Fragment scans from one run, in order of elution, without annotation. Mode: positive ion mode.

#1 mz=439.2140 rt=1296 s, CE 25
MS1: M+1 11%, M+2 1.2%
102.128  100%
88.113  39%
170.137  8%
264.820  7%

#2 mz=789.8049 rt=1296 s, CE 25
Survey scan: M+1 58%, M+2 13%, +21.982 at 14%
789.804  100%
207.161  14%
715.713  11%
565.643  10%
434.958  10%
455.139  9%
222.150  9%
193.843  8%

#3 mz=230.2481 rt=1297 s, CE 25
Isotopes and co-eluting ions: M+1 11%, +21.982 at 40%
230.248  100%
90.033  11%
130.112  8%

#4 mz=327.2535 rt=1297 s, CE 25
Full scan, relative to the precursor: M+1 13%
327.252  100%
271.228  41%
89.060  40%
127.112  40%
95.086  37%
235.206  35%
133.086  30%
249.021  27%
257.257  27%
98.996  26%

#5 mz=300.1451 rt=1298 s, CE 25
300.145  100%
97.483  9%
186.509  6%
131.761  5%

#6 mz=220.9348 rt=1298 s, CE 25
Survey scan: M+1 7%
90.977  100%
161.132  9%
89.039  8%

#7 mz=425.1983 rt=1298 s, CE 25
88.113  100%
220.935  70%
90.977  63%
349.250  34%
168.883  28%
82.951  27%
163.121  27%

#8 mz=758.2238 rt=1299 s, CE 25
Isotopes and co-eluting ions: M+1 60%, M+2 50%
299.061  100%
359.026  40%
638.533  30%
127.872  23%

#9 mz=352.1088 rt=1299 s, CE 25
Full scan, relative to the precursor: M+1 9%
102.128  100%
102.338  4%

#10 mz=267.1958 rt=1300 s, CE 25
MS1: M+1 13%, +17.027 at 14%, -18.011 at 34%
267.196  100%
84.877  43%

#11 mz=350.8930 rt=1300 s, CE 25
282.906  100%
90.977  92%
329.039  68%
110.007  68%
258.082  65%

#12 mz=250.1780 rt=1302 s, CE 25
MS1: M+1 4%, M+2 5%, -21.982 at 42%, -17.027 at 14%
250.179  100%
241.989  12%
223.977  10%

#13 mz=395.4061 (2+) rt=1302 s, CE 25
395.404  100%
97.484  83%
386.891  70%
314.398  21%
460.224  21%
89.358  21%
673.862  19%
109.060  19%
180.645  19%

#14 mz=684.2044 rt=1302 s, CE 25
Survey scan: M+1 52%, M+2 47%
359.029  100%
239.095  83%
355.070  80%
680.418  59%
429.087  59%
141.995  54%
346.411  51%
510.753  49%

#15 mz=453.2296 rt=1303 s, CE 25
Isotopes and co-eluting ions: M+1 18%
102.128  100%
316.870  4%
111.047  4%

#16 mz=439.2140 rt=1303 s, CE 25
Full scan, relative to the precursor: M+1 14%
102.128  100%
88.113  29%
137.959  5%

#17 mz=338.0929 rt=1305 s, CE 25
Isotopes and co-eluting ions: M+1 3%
88.113  100%
283.084  8%
208.817  7%
234.910  7%
155.131  6%

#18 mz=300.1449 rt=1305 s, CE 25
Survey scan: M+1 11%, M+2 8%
300.145  100%
97.480  23%
250.916  6%

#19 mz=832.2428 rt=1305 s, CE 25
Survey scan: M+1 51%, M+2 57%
355.072  100%
299.064  49%
601.201  43%
787.683  42%
239.094  41%
426.078  40%

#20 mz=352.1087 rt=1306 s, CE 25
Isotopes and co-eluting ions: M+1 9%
102.128  100%
259.220  7%
191.962  6%
119.860  6%
296.025  6%
149.161  5%

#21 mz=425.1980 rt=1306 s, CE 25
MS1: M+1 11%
88.113  100%
90.977  43%
102.128  38%
80.948  37%
325.217  35%
411.365  34%

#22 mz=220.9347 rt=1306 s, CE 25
90.977  100%
164.317  6%
98.628  6%
157.561  5%
158.325  5%

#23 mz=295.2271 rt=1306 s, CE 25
266.892  100%
164.921  67%
277.217  46%
295.228  44%
265.258  33%
83.086  30%
105.847  29%
203.951  29%

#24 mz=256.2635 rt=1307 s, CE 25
256.263  100%
232.929  10%
79.112  8%

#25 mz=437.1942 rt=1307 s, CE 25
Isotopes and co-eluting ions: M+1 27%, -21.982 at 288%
437.193  100%
97.485  11%
97.480  11%
88.427  9%
109.283  8%
135.702  8%
85.659  8%
83.280  7%

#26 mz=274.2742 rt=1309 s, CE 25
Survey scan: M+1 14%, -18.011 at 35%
274.274  100%
274.304  4%
274.143  4%
274.179  3%

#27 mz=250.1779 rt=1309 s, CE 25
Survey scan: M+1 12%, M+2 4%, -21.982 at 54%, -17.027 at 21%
250.178  100%
97.481  16%
154.224  8%
82.044  7%
96.599  7%
128.631  6%
132.282  6%
138.704  6%

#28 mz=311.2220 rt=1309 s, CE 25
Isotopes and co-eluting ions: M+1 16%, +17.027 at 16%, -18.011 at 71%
230.746  100%
142.817  92%
166.090  89%
81.992  88%

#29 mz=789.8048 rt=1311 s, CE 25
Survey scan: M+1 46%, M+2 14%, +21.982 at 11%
789.802  100%
207.161  12%
230.931  11%
533.550  10%
503.746  9%
283.040  9%
199.193  8%

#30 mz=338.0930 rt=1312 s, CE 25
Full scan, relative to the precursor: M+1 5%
88.113  100%
263.007  17%
196.250  16%
214.807  16%
163.968  15%

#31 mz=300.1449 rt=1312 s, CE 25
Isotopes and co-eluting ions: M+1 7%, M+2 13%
300.144  100%
276.772  7%
117.920  6%
209.153  5%
76.984  5%

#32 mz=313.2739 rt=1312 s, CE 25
313.273  100%
97.480  79%
79.272  76%
99.895  73%
105.139  63%

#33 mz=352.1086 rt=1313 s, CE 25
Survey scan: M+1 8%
102.128  100%
97.484  8%
341.470  3%
92.387  3%

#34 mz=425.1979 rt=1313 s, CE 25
220.935  100%
88.113  91%
90.977  44%
336.225  39%
288.923  39%

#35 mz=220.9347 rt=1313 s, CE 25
90.977  100%
132.141  9%

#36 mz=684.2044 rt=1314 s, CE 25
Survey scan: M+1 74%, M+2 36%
579.006  100%
359.028  74%
211.895  60%
355.071  59%
315.074  50%
365.983  50%
528.915  49%

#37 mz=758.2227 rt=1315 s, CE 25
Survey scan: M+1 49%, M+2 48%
299.063  100%
359.029  84%
709.237  46%
544.855  39%
318.130  38%
75.049  36%

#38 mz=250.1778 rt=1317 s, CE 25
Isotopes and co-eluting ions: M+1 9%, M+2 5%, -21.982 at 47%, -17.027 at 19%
250.179  100%
241.988  15%
187.946  9%

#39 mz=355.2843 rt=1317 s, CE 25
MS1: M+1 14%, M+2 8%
355.283  100%
97.483  89%
332.917  62%
93.447  48%
138.900  41%

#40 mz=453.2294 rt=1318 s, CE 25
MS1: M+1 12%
102.128  100%
316.871  4%

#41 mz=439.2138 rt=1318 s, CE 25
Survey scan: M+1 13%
102.128  100%
88.113  35%
104.605  7%
97.480  7%
92.290  7%
378.011  7%
290.416  6%
77.837  6%

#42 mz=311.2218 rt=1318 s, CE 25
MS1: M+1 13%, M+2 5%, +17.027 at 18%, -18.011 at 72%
275.201  100%
97.483  89%
167.415  74%
117.167  69%
238.194  68%
154.075  68%
163.656  62%

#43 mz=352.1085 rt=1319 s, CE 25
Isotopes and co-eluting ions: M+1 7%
102.128  100%
97.483  10%
123.806  7%
96.675  7%
78.669  6%
298.314  6%

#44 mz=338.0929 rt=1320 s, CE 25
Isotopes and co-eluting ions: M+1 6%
88.113  100%
100.952  6%
259.971  6%

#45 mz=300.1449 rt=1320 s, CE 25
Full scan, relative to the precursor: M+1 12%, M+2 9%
300.145  100%
250.915  8%
152.853  7%
138.884  5%
167.917  5%

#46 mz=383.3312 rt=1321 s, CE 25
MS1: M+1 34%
383.332  100%
95.086  9%
165.100  8%
119.156  7%
322.887  7%
156.028  7%
101.881  7%
267.834  7%
165.846  6%

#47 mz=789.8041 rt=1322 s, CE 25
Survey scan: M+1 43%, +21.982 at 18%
789.803  100%
565.638  16%
787.101  13%
295.747  12%
383.008  11%
396.239  11%
330.188  11%
696.568  10%
357.186  10%
341.829  9%

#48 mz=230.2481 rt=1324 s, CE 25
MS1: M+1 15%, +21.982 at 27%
230.248  100%
170.118  14%
127.405  10%

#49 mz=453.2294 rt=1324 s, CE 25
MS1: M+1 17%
102.128  100%
316.871  4%
335.182  3%

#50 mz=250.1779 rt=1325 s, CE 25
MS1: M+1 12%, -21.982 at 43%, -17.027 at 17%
250.178  100%
212.255  8%
240.010  8%

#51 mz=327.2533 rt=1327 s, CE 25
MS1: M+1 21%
327.252  100%
127.112  56%
81.071  56%
109.101  46%
89.060  46%
176.841  33%
322.970  29%
281.224  26%

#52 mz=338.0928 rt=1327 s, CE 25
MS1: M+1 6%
88.113  100%
97.482  35%
197.189  17%
189.413  17%
89.799  17%
96.434  16%
81.372  16%
78.628  15%

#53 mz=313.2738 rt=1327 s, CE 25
313.272  100%
186.912  69%
244.870  63%
101.867  52%
126.111  52%

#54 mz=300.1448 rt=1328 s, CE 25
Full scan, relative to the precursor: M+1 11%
300.144  100%
225.879  7%
264.761  6%
250.913  5%

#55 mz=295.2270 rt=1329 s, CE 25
266.893  100%
295.226  53%
164.920  46%
277.216  37%
221.155  25%
99.888  24%
238.900  24%

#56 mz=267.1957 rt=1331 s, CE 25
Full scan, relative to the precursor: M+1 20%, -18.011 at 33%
267.195  100%
164.931  47%
249.185  39%
121.102  34%

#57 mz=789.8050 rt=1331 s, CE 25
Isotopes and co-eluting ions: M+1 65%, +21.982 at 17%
789.807  100%
207.161  16%
187.958  12%
629.093  12%
151.986  11%
738.853  11%

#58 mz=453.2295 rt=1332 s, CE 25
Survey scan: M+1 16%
102.128  100%
97.484  4%
316.869  4%

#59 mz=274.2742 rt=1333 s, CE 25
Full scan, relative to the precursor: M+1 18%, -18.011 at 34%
274.274  100%
112.948  2%

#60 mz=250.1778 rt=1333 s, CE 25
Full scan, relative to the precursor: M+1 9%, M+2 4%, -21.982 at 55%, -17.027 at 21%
250.178  100%
146.075  7%

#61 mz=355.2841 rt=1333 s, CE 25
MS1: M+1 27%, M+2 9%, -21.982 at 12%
355.282  100%
261.836  28%
95.086  26%
97.103  25%
253.297  25%

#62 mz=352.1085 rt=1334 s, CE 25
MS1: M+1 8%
102.128  100%
301.202  7%
124.858  5%
190.028  5%

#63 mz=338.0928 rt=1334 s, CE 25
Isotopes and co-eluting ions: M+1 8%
88.113  100%
97.481  24%
286.779  12%
144.315  12%
330.571  12%
131.309  12%
96.749  12%
166.090  12%

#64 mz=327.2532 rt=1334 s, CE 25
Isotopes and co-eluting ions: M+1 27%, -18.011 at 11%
327.252  100%
127.111  62%
89.061  60%
133.086  35%
109.101  35%
95.086  33%

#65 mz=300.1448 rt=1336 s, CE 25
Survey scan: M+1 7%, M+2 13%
300.145  100%
106.067  5%
95.876  5%
80.085  5%
97.031  5%
98.981  5%
132.975  5%

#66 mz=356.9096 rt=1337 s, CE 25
90.977  100%
97.480  76%
289.043  55%
103.372  48%
224.566  40%

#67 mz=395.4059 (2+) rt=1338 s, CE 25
395.405  100%
578.997  79%
386.894  68%
97.483  36%
133.692  29%
218.368  27%
400.556  25%
534.588  25%
269.374  25%
207.001  25%

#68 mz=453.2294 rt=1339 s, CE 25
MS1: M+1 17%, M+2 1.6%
102.128  100%
316.871  5%

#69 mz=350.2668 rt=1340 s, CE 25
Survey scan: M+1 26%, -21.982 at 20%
304.260  100%
350.266  87%
90.977  43%
191.075  30%
340.748  29%
280.237  28%
231.141  27%

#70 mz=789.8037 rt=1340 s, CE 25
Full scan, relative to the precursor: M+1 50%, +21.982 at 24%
789.805  100%
579.014  51%
207.161  20%
565.636  15%
211.010  15%
221.789  14%
210.161  13%

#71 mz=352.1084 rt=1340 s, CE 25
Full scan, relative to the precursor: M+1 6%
102.128  100%
124.972  6%
92.861  6%
335.844  5%

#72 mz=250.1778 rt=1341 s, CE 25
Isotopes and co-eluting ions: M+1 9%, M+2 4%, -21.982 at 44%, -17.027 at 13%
250.178  100%
241.986  11%
93.858  9%

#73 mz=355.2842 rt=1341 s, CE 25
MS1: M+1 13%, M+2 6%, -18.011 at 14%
355.283  100%
251.227  32%
224.774  30%
79.876  29%
81.053  27%

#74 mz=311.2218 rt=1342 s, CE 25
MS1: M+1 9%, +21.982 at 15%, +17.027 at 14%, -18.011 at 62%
218.858  100%
293.210  96%
224.197  87%
227.174  82%

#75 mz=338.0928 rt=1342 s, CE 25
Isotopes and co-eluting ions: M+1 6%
88.113  100%
107.005  12%
134.943  12%

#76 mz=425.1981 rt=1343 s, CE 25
88.113  100%
220.935  98%
90.977  77%
102.128  47%
178.112  44%
213.945  39%

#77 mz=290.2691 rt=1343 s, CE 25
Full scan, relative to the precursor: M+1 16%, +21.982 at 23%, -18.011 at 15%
290.268  100%
242.247  18%
272.201  6%
142.172  6%

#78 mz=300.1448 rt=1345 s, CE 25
300.145  100%
194.189  5%
93.017  5%
258.309  5%
230.882  5%
97.118  5%

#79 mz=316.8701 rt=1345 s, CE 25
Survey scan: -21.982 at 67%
266.893  100%
248.882  20%
316.873  14%
238.899  10%
101.880  8%
183.187  8%
92.957  8%
114.067  7%

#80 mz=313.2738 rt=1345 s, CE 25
313.273  100%
95.086  85%
81.070  78%
271.228  61%

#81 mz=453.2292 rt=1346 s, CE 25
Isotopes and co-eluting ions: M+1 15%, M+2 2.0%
102.128  100%
316.870  5%
97.483  5%

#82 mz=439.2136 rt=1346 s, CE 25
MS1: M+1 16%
102.128  100%
88.113  32%
97.483  21%
251.676  6%
83.772  6%
82.442  6%
212.741  6%
82.296  6%
133.727  5%
95.086  5%

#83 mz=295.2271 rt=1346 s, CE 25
266.893  100%
295.226  53%
164.919  48%
107.048  28%
180.987  26%
259.202  26%
217.076  25%

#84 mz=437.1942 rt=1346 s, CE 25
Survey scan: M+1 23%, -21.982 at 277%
437.192  100%
97.483  24%
102.646  9%
188.397  9%
319.513  8%
208.341  8%
92.122  8%
89.569  8%
116.559  8%
105.317  8%

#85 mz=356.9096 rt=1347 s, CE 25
97.483  100%
197.431  63%
111.603  59%
304.067  56%
127.359  55%
76.576  51%
311.013  51%

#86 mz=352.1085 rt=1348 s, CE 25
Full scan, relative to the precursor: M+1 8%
102.128  100%
97.484  7%
97.479  4%

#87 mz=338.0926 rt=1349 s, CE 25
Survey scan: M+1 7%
88.113  100%
97.482  16%
106.699  12%
304.663  12%
115.165  12%
235.450  12%

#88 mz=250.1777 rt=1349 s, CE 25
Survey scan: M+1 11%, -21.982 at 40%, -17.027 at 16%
250.178  100%
164.930  8%
241.987  6%
150.864  6%

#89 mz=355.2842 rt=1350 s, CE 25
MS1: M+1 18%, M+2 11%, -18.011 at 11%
355.282  100%
97.481  71%
109.101  44%
308.631  41%
81.071  40%
85.802  36%

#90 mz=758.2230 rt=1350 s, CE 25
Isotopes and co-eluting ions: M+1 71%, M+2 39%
299.061  100%
167.055  45%
430.857  39%
153.537  36%
110.818  33%

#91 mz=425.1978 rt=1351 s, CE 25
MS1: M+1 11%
88.113  100%
220.935  70%
288.922  61%
102.128  61%
90.977  44%
116.906  39%
313.169  35%
83.120  32%
120.109  31%

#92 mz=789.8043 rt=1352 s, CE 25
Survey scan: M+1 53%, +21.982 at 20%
789.808  100%
97.485  21%
97.479  17%
519.592  13%
235.464  12%
148.842  10%
80.159  10%

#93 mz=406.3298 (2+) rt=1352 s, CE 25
578.985  100%
406.328  95%
360.324  87%
579.068  46%
92.630  37%
82.467  36%
528.787  35%
94.384  32%
77.755  32%
116.978  31%

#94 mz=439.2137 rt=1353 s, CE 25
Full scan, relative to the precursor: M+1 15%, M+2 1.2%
102.128  100%
88.113  39%
336.002  7%
252.896  5%

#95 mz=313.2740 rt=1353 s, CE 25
313.273  100%
97.481  75%
244.873  65%
213.458  52%
250.743  48%

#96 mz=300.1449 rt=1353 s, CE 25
300.145  100%
97.479  10%
97.485  8%
78.493  6%
238.630  5%
103.083  5%
195.295  5%
242.387  5%
109.823  5%

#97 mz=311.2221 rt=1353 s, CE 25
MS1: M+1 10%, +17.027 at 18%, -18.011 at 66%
97.481  100%
83.862  82%
259.778  81%
111.726  69%
93.267  67%

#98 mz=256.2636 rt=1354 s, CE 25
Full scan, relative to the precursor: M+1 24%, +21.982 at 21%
256.263  100%
94.955  9%
158.926  8%
216.072  8%
232.928  7%
130.834  6%

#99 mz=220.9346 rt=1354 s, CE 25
90.977  100%
190.079  9%
151.011  8%

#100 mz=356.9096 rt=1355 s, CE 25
90.977  100%
220.933  63%
328.144  60%
121.070  54%

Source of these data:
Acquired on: Thermo Q Exactive Orbitrap
Sample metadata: method: positive ion mode; run type: pooled QC; material: Renal cancer cells (RCC4); sample source: Renal cancer cells (RCC4) Factor Value[Ion
Title: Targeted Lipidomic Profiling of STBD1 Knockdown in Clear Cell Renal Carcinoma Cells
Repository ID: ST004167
